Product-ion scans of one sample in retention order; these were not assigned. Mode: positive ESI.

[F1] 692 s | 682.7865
165.158 [317]
235.208 [159]
236.204 [164]
261.269 [166]
289.273 [611]
290.274 [261]
307.285 [588]
308.291 [193]
313.336 [480]
381.331 [234]
601.600 [414]
602.597 [166]
619.612 [1000]
620.614 [410]
621.617 [219]
637.629 [383]
652.026 [166]
679.686 [157]

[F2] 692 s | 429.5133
90.997 [134]
123.137 [137]
149.122 [159]
158.992 [385]
159.148 [153]
165.121 [1000]
166.127 [140]
175.139 [232]
177.127 [287]
191.144 [280]
191.177 [143]
215.200 [188]
220.183 [150]
226.996 [653]
245.108 [162]
275.254 [229]
339.399 [140]
427.316 [220]

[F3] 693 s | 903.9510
226.951 [1000]
476.259 [214]
515.245 [230]
531.331 [217]
532.240 [278]
566.875 [236]
575.343 [214]
588.366 [226]
591.252 [272]
631.254 [226]
657.439 [226]
659.466 [265]
661.303 [272]
675.442 [230]
676.448 [243]
835.458 [226]
837.470 [223]
901.631 [239]

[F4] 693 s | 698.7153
162.113 [250]
226.950 [1000]
264.266 [250]
291.190 [406]
311.291 [333]
369.252 [272]
429.292 [250]
430.912 [867]
439.249 [267]
441.257 [361]
498.899 [355]
522.605 [250]
523.219 [278]
538.878 [250]
566.887 [467]
604.927 [250]
634.876 [250]
659.379 [261]

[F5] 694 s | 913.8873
226.954 [1000]
333.011 [431]
347.099 [675]
537.223 [577]
538.225 [463]
539.262 [537]
555.232 [472]
566.880 [594]
657.349 [610]
658.353 [577]
659.364 [992]
727.504 [423]
751.541 [561]
773.516 [472]
910.549 [732]
910.639 [447]
911.542 [439]
911.589 [423]

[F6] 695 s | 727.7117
169.060 [115]
219.095 [384]
230.137 [113]
264.266 [182]
271.988 [117]
287.164 [113]
312.303 [111]
422.881 [115]
659.497 [151]
683.522 [141]
685.434 [1000]
686.437 [412]
687.443 [113]
704.447 [131]
710.572 [164]
711.557 [131]
725.500 [147]
725.672 [133]

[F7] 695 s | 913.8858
312.257 [190]
405.136 [221]
495.289 [283]
497.314 [242]
538.225 [186]
631.244 [218]
632.241 [218]
657.338 [742]
658.351 [332]
659.360 [1000]
660.358 [472]
685.371 [224]
909.552 [391]
910.553 [547]
910.637 [283]
911.546 [366]
911.592 [270]
911.753 [245]

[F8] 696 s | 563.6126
158.963 [596]
226.946 [985]
233.192 [502]
262.145 [354]
294.967 [354]
303.691 [296]
310.312 [286]
311.251 [379]
313.274 [320]
362.925 [906]
430.917 [566]
517.384 [1000]
518.390 [620]
545.541 [315]
550.485 [296]
560.385 [291]
561.390 [404]
561.439 [345]

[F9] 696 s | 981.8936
226.952 [273]
227.959 [107]
247.089 [86]
340.294 [82]
345.042 [79]
403.119 [80]
430.904 [105]
489.219 [86]
538.253 [88]
597.102 [86]
599.419 [123]
855.545 [80]
913.587 [1000]
914.587 [611]
915.581 [209]
979.559 [82]
979.731 [96]
979.867 [123]

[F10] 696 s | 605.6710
153.051 [296]
158.972 [284]
164.919 [451]
200.957 [346]
210.925 [290]
237.101 [302]
284.289 [278]
314.268 [333]
353.230 [376]
404.903 [333]
492.941 [339]
520.591 [451]
556.518 [352]
557.392 [302]
602.487 [364]
602.902 [290]
603.410 [944]
603.458 [1000]

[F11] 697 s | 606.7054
107.971 [245]
153.054 [314]
164.917 [1000]
226.948 [399]
319.234 [261]
401.937 [362]
404.919 [250]
497.273 [367]
498.301 [250]
540.362 [276]
556.514 [261]
563.465 [468]
564.464 [500]
578.964 [287]
588.472 [378]
603.408 [484]
604.449 [250]
604.461 [649]

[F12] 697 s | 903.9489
226.949 [468]
291.192 [182]
365.151 [210]
515.330 [212]
531.237 [216]
560.242 [292]
591.256 [647]
592.259 [239]
617.423 [196]
634.874 [237]
657.440 [267]
687.454 [192]
699.444 [425]
783.542 [284]
801.557 [376]
802.566 [188]
835.458 [245]
901.634 [1000]

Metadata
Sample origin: Cyanobacteria
Acquired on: maXis
Preparation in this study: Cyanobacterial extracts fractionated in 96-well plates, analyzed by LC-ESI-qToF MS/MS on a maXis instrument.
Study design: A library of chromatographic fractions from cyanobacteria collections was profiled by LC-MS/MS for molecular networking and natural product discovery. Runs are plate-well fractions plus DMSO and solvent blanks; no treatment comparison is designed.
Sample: method: LC-ESI-qToF MS/MS, maXis
Data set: Cyanobacteria
